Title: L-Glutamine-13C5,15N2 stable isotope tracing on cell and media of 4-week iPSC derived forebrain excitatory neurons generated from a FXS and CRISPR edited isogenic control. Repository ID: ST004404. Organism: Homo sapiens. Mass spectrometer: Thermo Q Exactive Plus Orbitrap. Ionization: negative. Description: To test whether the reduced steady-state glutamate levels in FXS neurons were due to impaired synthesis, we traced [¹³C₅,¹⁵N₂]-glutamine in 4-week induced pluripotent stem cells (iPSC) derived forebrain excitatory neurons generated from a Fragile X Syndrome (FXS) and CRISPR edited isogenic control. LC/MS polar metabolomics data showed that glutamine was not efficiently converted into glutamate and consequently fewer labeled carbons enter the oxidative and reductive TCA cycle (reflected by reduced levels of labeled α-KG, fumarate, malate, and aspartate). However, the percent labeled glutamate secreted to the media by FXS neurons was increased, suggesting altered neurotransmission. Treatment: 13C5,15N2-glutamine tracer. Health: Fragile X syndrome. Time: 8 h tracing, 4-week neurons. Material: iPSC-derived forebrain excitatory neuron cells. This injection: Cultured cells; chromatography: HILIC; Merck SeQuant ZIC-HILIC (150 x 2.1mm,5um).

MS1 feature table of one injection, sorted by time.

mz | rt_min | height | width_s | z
163.024 | 9.55 | 2.6e5 | 12 | -
215.032 | 9.55 | 2.5e5 | 13 | -
135.970 | 9.55 | 7.6e4 | 216 | -
137.025 | 9.55 | 6.3e4 | 17 | -
136.050 | 9.57 | 5.0e5 | 6 | -
120.056 | 9.57 | 4.9e5 | 10 | -
157.051 | 9.57 | 4.9e5 | 10 | -
92.024 | 9.57 | 4.7e5 | 10 | -
163.061 | 9.57 | 4.4e5 | 10 | -
130.040 | 9.57 | 4.4e5 | 10 | -
121.051 | 9.57 | 4.2e5 | 10 | -
105.045 | 9.57 | 4.0e5 | 10 | -
133.051 | 9.57 | 3.9e5 | 10 | -
159.067 | 9.57 | 3.8e5 | 10 | -
171.067 | 9.57 | 3.6e5 | 9 | -
90.008 | 9.57 | 3.6e5 | 10 | -
175.062 | 9.57 | 3.5e5 | 9 | -
150.066 | 9.57 | 3.3e5 | 10 | -
129.055 | 9.57 | 3.1e5 | 52 | -
124.050 | 9.57 | 3.1e5 | 10 | -
107.024 | 9.57 | 3.0e5 | 10 | -
186.078 | 9.57 | 3.0e5 | 9 | -
110.035 | 9.57 | 2.6e5 | 10 | -
108.019 | 9.57 | 2.5e5 | 9 | -
189.077 | 9.57 | 2.5e5 | 10 | -
93.008 | 9.57 | 2.4e5 | 9 | -
147.067 | 9.57 | 2.4e5 | 10 | -
107.043 | 9.57 | 2.4e5 | 10 | -
162.066 | 9.57 | 2.4e5 | 10 | -
172.062 | 9.57 | 2.3e5 | 9 | -
202.073 | 9.57 | 2.3e5 | 9 | -
149.046 | 9.57 | 2.2e5 | 10 | -
187.062 | 9.57 | 2.1e5 | 9 | -
146.035 | 9.57 | 2.0e5 | 10 | -
125.034 | 9.57 | 1.9e5 | 10 | -
146.071 | 9.57 | 1.9e5 | 9 | -
160.051 | 9.57 | 1.8e5 | 10 | -
111.019 | 9.57 | 1.8e5 | 10 | -
190.073 | 9.57 | 1.7e5 | 6 | -
144.056 | 9.57 | 1.7e5 | 13 | -
201.037 | 9.57 | 1.7e5 | 12 | -
216.089 | 9.57 | 1.7e5 | 9 | -
198.078 | 9.57 | 1.6e5 | 10 | -
119.024 | 9.57 | 1.6e5 | 9 | -
138.066 | 9.57 | 1.6e5 | 10 | -
177.077 | 9.57 | 1.6e5 | 10 | -
133.040 | 9.57 | 1.6e5 | 10 | -
201.078 | 9.57 | 1.5e5 | 10 | -
152.046 | 9.57 | 1.5e5 | 9 | -
135.055 | 9.57 | 1.5e5 | 13 | -
164.046 | 9.57 | 1.4e5 | 9 | -
173.046 | 9.57 | 1.4e5 | 10 | -
158.046 | 9.57 | 1.4e5 | 9 | -
139.050 | 9.57 | 1.3e5 | 12 | -
173.082 | 9.57 | 1.3e5 | 10 | -
184.062 | 9.57 | 1.2e5 | 12 | -
115.002 | 9.57 | 1.2e5 | 30 | -
225.089 | 9.57 | 1.2e5 | 3 | -
123.019 | 9.57 | 1.2e5 | 9 | -
134.071 | 9.57 | 1.2e5 | 9 | -
221.012 | 9.57 | 1.1e5 | 10 | -
183.067 | 9.57 | 1.1e5 | 9 | -
212.094 | 9.57 | 1.1e5 | 9 | -
96.055 | 9.57 | 1.1e5 | 9 | -
138.030 | 9.57 | 1.1e5 | 10 | -
213.089 | 9.57 | 1.1e5 | 9 | -
200.093 | 9.57 | 1.1e5 | 9 | -
174.066 | 9.57 | 1.0e5 | 10 | -
151.050 | 9.57 | 9.5e4 | 12 | -
228.089 | 9.57 | 9.2e4 | 4 | -
158.035 | 9.57 | 9.0e4 | 9 | -
199.062 | 9.57 | 8.7e4 | 9 | -
196.062 | 9.57 | 8.6e4 | 13 | -
203.093 | 9.57 | 8.3e4 | 9 | -
205.073 | 9.57 | 8.2e4 | 9 | -
217.029 | 9.57 | 8.2e4 | 16 | -
141.018 | 9.57 | 8.0e4 | 51 | -
119.060 | 9.57 | 8.0e4 | 12 | -
191.093 | 9.57 | 7.8e4 | 9 | -
243.100 | 9.57 | 7.6e4 | 6 | -
213.078 | 9.57 | 7.6e4 | 12 | -
177.040 | 9.57 | 7.4e4 | 12 | -
230.104 | 9.57 | 7.1e4 | 4 | -
226.073 | 9.57 | 6.9e4 | 4 | -
136.990 | 9.57 | 6.6e4 | 97 | -
255.100 | 9.57 | 6.4e4 | 7 | -
141.066 | 9.57 | 6.3e4 | 9 | -
229.084 | 9.57 | 6.2e4 | 4 | -
241.084 | 9.57 | 6.0e4 | 4 | -
240.089 | 9.57 | 6.0e4 | 4 | -
219.036 | 9.57 | 5.8e4 | 10 | -
224.094 | 9.57 | 5.8e4 | 4 | -
242.104 | 9.57 | 5.8e4 | 4 | -
232.084 | 9.57 | 5.7e4 | 4 | -
147.055 | 9.57 | 5.6e4 | 30 | -
359.120 | 9.58 | 1.7e5 | 7 | -
241.030 | 9.58 | 1.1e5 | 10 | 1
200.986 | 9.60 | 1.6e5 | 12 | -
369.005 | 9.60 | 9.4e4 | 20 | 1
283.030 | 9.62 | 6.9e4 | 13 | -
80.964 | 9.64 | 4.1e5 | 101 | -
136.051 | 9.64 | 3.8e5 | 6 | -
124.039 | 9.64 | 3.3e5 | 25 | -
265.050 | 9.64 | 2.4e5 | 17 | -
198.004 | 9.64 | 1.4e5 | 12 | -
108.055 | 9.64 | 1.1e5 | 10 | -
154.014 | 9.64 | 5.7e4 | 10 | -
173.007 | 9.67 | 2.6e5 | 20 | -
347.023 | 9.69 | 2.5e5 | 19 | -
74.992 | 9.69 | 2.0e5 | 26 | -
191.019 | 9.74 | 1.1e5 | 14 | -
156.943 | 9.74 | 8.1e4 | 113 | -
264.101 | 9.76 | 5.9e4 | 17 | -
263.097 | 9.81 | 4.7e5 | 18 | -
91.029 | 9.81 | 2.5e5 | 10 | -
233.087 | 9.81 | 6.8e4 | 17 | -
228.996 | 9.81 | 6.8e4 | 13 | -
157.011 | 9.81 | 6.1e4 | 9 | -
202.073 | 9.81 | 5.8e4 | 7 | -
207.014 | 9.84 | 6.4e4 | 12 | -
251.097 | 9.84 | 1.7e5 | 26 | -
113.023 | 9.86 | 4.3e5 | 7 | -
267.108 | 9.86 | 8.1e4 | 16 | -
241.980 | 9.86 | 1.2e5 | 10 | -
131.081 | 9.88 | 7.5e4 | 19 | -
303.040 | 9.88 | 6.0e4 | 25 | -
115.075 | 9.91 | 3.9e5 | 13 | -
215.115 | 9.91 | 2.1e5 | 13 | -
136.050 | 9.91 | 1.8e5 | 9 | -
173.104 | 9.91 | 1.6e5 | 17 | -
357.139 | 9.91 | 1.3e5 | 12 | -
245.125 | 9.93 | 2.2e5 | 16 | -
293.136 | 9.94 | 6.6e4 | 26 | -
329.133 | 9.98 | 2.4e5 | 13 | 1
263.161 | 9.98 | 2.2e5 | 10 | 1
113.023 | 10.00 | 4.9e5 | 17 | -
615.310 | 10.00 | 1.1e5 | 7 | 1
291.094 | 10.00 | 8.2e4 | 13 | -
649.268 | 10.00 | 7.0e4 | 10 | 1
370.147 | 10.01 | 8.6e4 | 10 | -
637.293 | 10.03 | 8.2e4 | 10 | -
91.029 | 10.05 | 1.8e5 | 10 | -
133.013 | 10.08 | 3.9e5 | 45 | -
239.101 | 10.08 | 1.8e5 | 17 | 1
115.075 | 10.10 | 4.3e5 | 6 | -
94.992 | 10.15 | 8.6e4 | 56 | -
425.081 | 10.17 | 1.1e5 | 12 | -
220.064 | 10.22 | 1.4e5 | 8 | -
136.006 | 10.22 | 8.0e4 | 12 | -
406.903 | 10.22 | 7.4e4 | 45 | -
141.018 | 10.22 | 5.8e4 | 157 | -
93.033 | 10.25 | 4.0e5 | 12 | -
462.115 | 10.25 | 1.5e5 | 10 | 1
221.951 | 10.25 | 8.1e4 | 11 | -
113.023 | 10.27 | 4.2e5 | 12 | -
228.932 | 10.27 | 1.4e5 | 29 | -
484.097 | 10.27 | 6.3e4 | 10 | 1
411.199 | 10.27 | 6.3e4 | 26 | -
155.946 | 10.29 | 9.2e4 | 113 | -
116.927 | 10.29 | 9.1e4 | 42 | -
246.930 | 10.29 | 7.6e4 | 29 | 1
235.953 | 10.29 | 6.5e4 | 14 | -
474.195 | 10.30 | 8.7e4 | 26 | -
93.033 | 10.32 | 3.9e5 | 7 | -
91.029 | 10.32 | 1.9e5 | 10 | -
174.954 | 10.32 | 1.7e5 | 110 | -
96.959 | 10.32 | 1.1e5 | 9 | -
122.966 | 10.32 | 1.0e5 | 114 | -
173.957 | 10.34 | 2.6e5 | 113 | -
145.051 | 10.34 | 2.3e5 | 10 | -
107.024 | 10.34 | 6.6e4 | 15 | -
108.019 | 10.34 | 6.1e4 | 15 | -
74.992 | 10.37 | 2.1e5 | 38 | -
180.957 | 10.37 | 1.7e5 | 33 | -
103.002 | 10.37 | 7.1e4 | 15 | -
91.029 | 10.39 | 2.1e5 | 4 | -
136.051 | 10.39 | 1.5e5 | 7 | -
187.061 | 10.39 | 6.8e4 | 17 | -
321.167 | 10.39 | 6.6e4 | 22 | -
202.073 | 10.39 | 6.4e4 | 9 | -
78.958 | 10.39 | 6.1e4 | 39 | -
162.959 | 10.41 | 2.6e5 | 38 | -
168.980 | 10.41 | 7.3e4 | 12 | -
74.992 | 10.44 | 2.0e5 | 4 | -
194.905 | 10.46 | 7.2e4 | 42 | -
93.033 | 10.49 | 4.0e5 | 7 | -
145.051 | 10.49 | 2.7e5 | 6 | -
91.029 | 10.51 | 2.1e5 | 7 | -
115.075 | 10.54 | 4.3e5 | 39 | -
150.961 | 10.54 | 1.4e5 | 10 | -
282.994 | 10.54 | 8.8e4 | 15 | -
185.118 | 10.54 | 8.0e4 | 149 | -
312.008 | 10.56 | 3.7e5 | 16 | -
168.960 | 10.56 | 7.0e4 | 9 | -
192.961 | 10.56 | 6.6e4 | 9 | -
158.009 | 10.56 | 6.0e4 | 12 | -
290.947 | 10.56 | 1.5e5 | 9 | -
209.975 | 10.58 | 2.9e5 | 12 | -
270.939 | 10.58 | 2.8e5 | 12 | -
110.969 | 10.58 | 2.6e5 | 9 | -
366.927 | 10.58 | 2.5e5 | 10 | 1
200.965 | 10.58 | 2.4e5 | 9 | -
289.949 | 10.58 | 2.2e5 | 10 | 1
138.986 | 10.58 | 1.2e5 | 12 | -
198.954 | 10.58 | 1.2e5 | 12 | -
348.917 | 10.58 | 1.1e5 | 10 | 1
128.967 | 10.58 | 1.1e5 | 10 | -
89.990 | 10.58 | 9.9e4 | 12 | -
269.943 | 10.58 | 7.6e4 | 10 | -
340.931 | 10.58 | 7.5e4 | 9 | -
365.931 | 10.58 | 6.7e4 | 9 | -
211.971 | 10.58 | 5.7e4 | 9 | -
216.934 | 10.61 | 5.8e4 | 9 | -
262.953 | 10.63 | 1.1e5 | 9 | -
225.089 | 10.66 | 1.5e5 | 9 | -
81.044 | 10.68 | 4.7e5 | 26 | -
107.024 | 10.68 | 4.6e5 | 10 | -
390.982 | 10.68 | 4.5e5 | 4 | 1
186.078 | 10.68 | 4.2e5 | 10 | -
147.067 | 10.68 | 4.1e5 | 10 | -
162.066 | 10.68 | 3.8e5 | 12 | -
189.077 | 10.68 | 3.8e5 | 10 | -
110.035 | 10.68 | 3.8e5 | 12 | -
108.019 | 10.68 | 3.7e5 | 10 | -
172.062 | 10.68 | 3.5e5 | 10 | -
187.062 | 10.68 | 3.2e5 | 10 | -
137.035 | 10.68 | 3.2e5 | 10 | -
99.019 | 10.68 | 3.1e5 | 10 | -
198.078 | 10.68 | 3.1e5 | 10 | -
146.035 | 10.68 | 2.9e5 | 10 | -
202.073 | 10.68 | 2.9e5 | 10 | -
146.071 | 10.68 | 2.7e5 | 10 | -
173.046 | 10.68 | 2.7e5 | 10 | -
125.034 | 10.68 | 2.6e5 | 22 | -
133.040 | 10.68 | 2.6e5 | 10 | -
111.055 | 10.68 | 2.5e5 | 23 | -
119.024 | 10.68 | 2.5e5 | 10 | -
138.066 | 10.68 | 2.4e5 | 13 | -
177.077 | 10.68 | 2.3e5 | 12 | -
210.078 | 10.68 | 2.2e5 | 10 | -
216.089 | 10.68 | 2.2e5 | 10 | -
173.082 | 10.68 | 2.2e5 | 10 | -
152.045 | 10.68 | 2.1e5 | 10 | -
184.062 | 10.68 | 2.1e5 | 12 | -
135.055 | 10.68 | 2.1e5 | 22 | -
188.057 | 10.68 | 2.1e5 | 10 | -
164.046 | 10.68 | 2.0e5 | 10 | -
214.073 | 10.68 | 2.0e5 | 10 | -
139.050 | 10.68 | 2.0e5 | 20 | -
201.078 | 10.68 | 2.0e5 | 10 | -
190.073 | 10.68 | 1.9e5 | 10 | -
183.067 | 10.68 | 1.9e5 | 10 | -
114.018 | 10.68 | 1.8e5 | 26 | -
123.019 | 10.68 | 1.8e5 | 10 | -
120.019 | 10.68 | 1.7e5 | 10 | -
191.057 | 10.68 | 1.7e5 | 12 | -
108.055 | 10.68 | 1.7e5 | 13 | -
158.046 | 10.68 | 1.7e5 | 10 | -
203.093 | 10.68 | 1.6e5 | 9 | -
213.089 | 10.68 | 1.6e5 | 10 | -
161.082 | 10.68 | 1.6e5 | 12 | -
89.013 | 10.68 | 1.6e5 | 9 | -
205.073 | 10.68 | 1.6e5 | 10 | -
96.008 | 10.68 | 1.5e5 | 13 | -
117.020 | 10.68 | 1.5e5 | 10 | -
178.061 | 10.68 | 1.5e5 | 12 | -
138.030 | 10.68 | 1.5e5 | 13 | -
118.997 | 10.68 | 1.5e5 | 23 | -
174.078 | 10.68 | 1.4e5 | 10 | -
212.094 | 10.68 | 1.4e5 | 10 | -
199.062 | 10.68 | 1.3e5 | 10 | -
96.055 | 10.68 | 1.3e5 | 13 | -
191.093 | 10.68 | 1.3e5 | 10 | -
94.003 | 10.68 | 1.3e5 | 12 | -
151.050 | 10.68 | 1.3e5 | 22 | -
169.051 | 10.68 | 1.3e5 | 10 | -
199.073 | 10.68 | 1.3e5 | 10 | -
140.045 | 10.68 | 1.2e5 | 12 | -
142.040 | 10.68 | 1.2e5 | 9 | -
135.067 | 10.68 | 1.2e5 | 12 | -
241.084 | 10.68 | 1.2e5 | 8 | -
208.937 | 10.68 | 1.2e5 | 6 | -
158.071 | 10.68 | 1.2e5 | 10 | -
158.035 | 10.68 | 1.2e5 | 10 | -
135.019 | 10.68 | 1.2e5 | 10 | -
162.078 | 10.68 | 1.2e5 | 10 | -
164.082 | 10.68 | 1.1e5 | 10 | -
185.046 | 10.68 | 1.1e5 | 10 | -
255.100 | 10.68 | 1.1e5 | 9 | -
176.046 | 10.68 | 1.1e5 | 10 | -
211.073 | 10.68 | 1.1e5 | 10 | -
203.057 | 10.68 | 1.1e5 | 10 | -
127.050 | 10.68 | 1.0e5 | 22 | -
218.068 | 10.68 | 1.0e5 | 9 | -
226.073 | 10.68 | 1.0e5 | 9 | -
229.084 | 10.68 | 9.9e4 | 10 | -
172.051 | 10.68 | 9.7e4 | 10 | -
389.985 | 10.68 | 9.7e4 | 5 | -
151.061 | 10.68 | 8.9e4 | 12 | -
217.073 | 10.68 | 8.8e4 | 9 | -
177.041 | 10.68 | 8.6e4 | 10 | -
188.093 | 10.68 | 8.3e4 | 7 | -
182.046 | 10.68 | 8.3e4 | 10 | -
224.094 | 10.68 | 8.2e4 | 9 | -
190.061 | 10.68 | 7.9e4 | 10 | -
215.093 | 10.68 | 7.8e4 | 10 | -
189.041 | 10.68 | 7.6e4 | 7 | -
246.100 | 10.68 | 7.2e4 | 10 | -
155.045 | 10.68 | 7.2e4 | 12 | -
212.057 | 10.68 | 7.0e4 | 9 | -
207.088 | 10.68 | 7.0e4 | 10 | -
256.084 | 10.68 | 6.9e4 | 4 | -
220.084 | 10.68 | 6.5e4 | 10 | -
117.045 | 10.68 | 6.5e4 | 13 | -
244.084 | 10.68 | 6.2e4 | 10 | -
312.856 | 10.68 | 6.1e4 | 4 | -
149.071 | 10.68 | 6.0e4 | 12 | -
76.003 | 10.68 | 5.9e4 | 12 | -
252.100 | 10.68 | 5.9e4 | 9 | -
227.068 | 10.68 | 5.8e4 | 10 | -
167.057 | 10.68 | 5.7e4 | 6 | -
254.105 | 10.68 | 5.6e4 | 9 | -
108.032 | 10.68 | 5.5e4 | 7 | -
126.030 | 10.68 | 5.5e4 | 12 | -
82.040 | 10.70 | 4.4e5 | 25 | -
124.050 | 10.70 | 4.2e5 | 10 | -
95.024 | 10.70 | 4.0e5 | 25 | -
149.046 | 10.70 | 3.2e5 | 10 | -
144.056 | 10.70 | 2.8e5 | 10 | -
111.019 | 10.70 | 2.6e5 | 26 | -
185.082 | 10.70 | 1.8e5 | 10 | -
134.071 | 10.70 | 1.7e5 | 10 | -
150.030 | 10.70 | 1.6e5 | 12 | -
159.030 | 10.70 | 1.1e5 | 10 | -
230.105 | 10.70 | 9.9e4 | 10 | -
153.030 | 10.70 | 8.0e4 | 10 | -
104.024 | 10.70 | 7.4e4 | 10 | -
115.014 | 10.70 | 7.0e4 | 10 | -
170.046 | 10.70 | 6.5e4 | 9 | -
125.071 | 10.70 | 5.5e4 | 13 | -
232.084 | 10.71 | 7.2e4 | 9 | -
90.008 | 10.73 | 4.3e5 | 10 | -
93.008 | 10.73 | 3.3e5 | 10 | -
116.024 | 10.73 | 2.2e5 | 10 | -
218.905 | 10.73 | 1.9e5 | 12 | -
174.066 | 10.73 | 1.9e5 | 10 | -
228.089 | 10.73 | 1.6e5 | 10 | -
119.060 | 10.73 | 1.5e5 | 10 | -
156.056 | 10.73 | 1.3e5 | 9 | -
108.038 | 10.73 | 1.3e5 | 10 | -
135.030 | 10.73 | 1.3e5 | 9 | -
162.030 | 10.73 | 1.1e5 | 10 | -
132.019 | 10.73 | 1.1e5 | 10 | -
180.077 | 10.73 | 7.3e4 | 12 | -
148.062 | 10.73 | 7.1e4 | 9 | -
152.917 | 10.73 | 7.0e4 | 16 | -
336.847 | 10.73 | 6.5e4 | 12 | -
144.019 | 10.73 | 6.5e4 | 9 | -
95.060 | 10.73 | 6.4e4 | 23 | -
257.116 | 10.73 | 6.3e4 | 10 | -
267.100 | 10.73 | 5.9e4 | 10 | -
223.073 | 10.73 | 5.9e4 | 10 | -
124.039 | 10.75 | 3.8e5 | 70 | -
160.051 | 10.75 | 3.3e5 | 10 | -
166.061 | 10.75 | 1.6e5 | 12 | -
136.939 | 10.75 | 1.6e5 | 19 | -
79.956 | 10.75 | 1.5e5 | 12 | -
160.062 | 10.75 | 1.3e5 | 10 | -
213.078 | 10.75 | 1.3e5 | 10 | -
232.883 | 10.75 | 1.2e5 | 12 | -
155.035 | 10.75 | 1.1e5 | 10 | -
243.100 | 10.75 | 1.0e5 | 10 | -
149.035 | 10.75 | 9.7e4 | 10 | -
176.057 | 10.75 | 9.3e4 | 10 | -
240.089 | 10.75 | 9.1e4 | 8 | -
219.088 | 10.75 | 8.2e4 | 9 | -
242.105 | 10.75 | 8.1e4 | 10 | -
239.105 | 10.75 | 7.9e4 | 7 | -
230.068 | 10.75 | 6.5e4 | 9 | -
185.111 | 10.75 | 6.3e4 | 142 | -
258.100 | 10.75 | 6.1e4 | 9 | -
253.084 | 10.75 | 6.0e4 | 10 | -
163.050 | 10.75 | 5.8e4 | 9 | -
352.833 | 10.75 | 5.8e4 | 10 | -
314.865 | 10.76 | 2.2e5 | 9 | 1
97.958 | 10.78 | 3.4e5 | 12 | -
176.916 | 10.78 | 1.9e5 | 9 | -
196.931 | 10.78 | 1.8e5 | 9 | -
195.926 | 10.78 | 1.4e5 | 9 | -
254.894 | 10.78 | 1.2e5 | 6 | -
141.066 | 10.78 | 9.7e4 | 22 | -
134.915 | 10.78 | 6.5e4 | 17 | -
218.944 | 10.78 | 6.3e4 | 10 | -
450.791 | 10.78 | 6.1e4 | 7 | -
336.859 | 10.78 | 4.7e5 | 10 | -
236.883 | 10.78 | 1.4e5 | 8 | -
128.034 | 10.80 | 3.4e5 | 28 | -
456.809 | 10.80 | 1.7e5 | 11 | -
434.814 | 10.80 | 1.3e5 | 9 | -
175.936 | 10.80 | 1.3e5 | 10 | -
